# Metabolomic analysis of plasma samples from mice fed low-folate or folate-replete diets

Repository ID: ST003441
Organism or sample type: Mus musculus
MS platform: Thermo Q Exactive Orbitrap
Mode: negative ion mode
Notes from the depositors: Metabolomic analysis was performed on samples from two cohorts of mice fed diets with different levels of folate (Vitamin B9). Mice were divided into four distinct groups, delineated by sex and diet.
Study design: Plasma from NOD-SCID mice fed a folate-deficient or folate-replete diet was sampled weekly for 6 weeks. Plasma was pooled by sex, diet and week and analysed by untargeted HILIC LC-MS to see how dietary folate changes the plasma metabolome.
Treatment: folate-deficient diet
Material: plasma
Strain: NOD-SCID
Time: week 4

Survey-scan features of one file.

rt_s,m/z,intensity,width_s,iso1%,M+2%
94,535.474,1.1e5,6,-,-
94,506.272,9.9e4,7,-,-
94,656.538,9.1e4,5,-,-
94,496.283,8.5e4,5,-,-
94,105.043,7.5e4,7,-,-
95,561.492,3.5e5,17,-,-
95,773.540,2.7e5,13,-,-
95,864.546,2.7e5,8,-,-
95,653.304,2.1e5,9,-,-
95,573.455,1.7e5,9,-,-
95,288.741,1.6e5,5,-,-
95,516.289,1.6e5,8,-,-
95,604.464,1.5e5,8,-,-
95,914.554,1.1e5,6,-,-
95,700.504,9.8e4,6,-,-
95,467.313,8.5e4,8,-,-
95,130.931,7.4e4,7,-,-
95,645.514,7.2e4,7,-,-
95,863.565,6.4e4,8,-,-
96,896.603,3.1e5,11,-,-
96,250.195,2.9e5,16,-,-
96,381.233,2.8e5,18,-,-
96,365.344,2.7e5,12,-,-
96,890.560,2.6e5,8,-,-
96,125.901,2.3e5,9,-,-
96,529.427,2.0e5,12,-,-
96,300.255,1.3e5,7,-,-
96,333.317,1.1e5,6,-,-
96,782.574,9.9e4,6,-,-
96,96.511,6.3e4,6,-,-
97,501.396,3.4e5,20,42,-
97,236.179,3.3e5,16,-,-
97,287.231,2.9e5,17,-,-
97,259.200,2.3e5,8,-,-
97,719.470,2.2e5,11,-,-
97,333.280,2.1e5,15,-,-
97,788.527,2.0e5,9,-,-
97,266.225,1.9e5,12,-,-
97,722.490,1.6e5,10,-,-
97,366.347,1.3e5,7,-,-
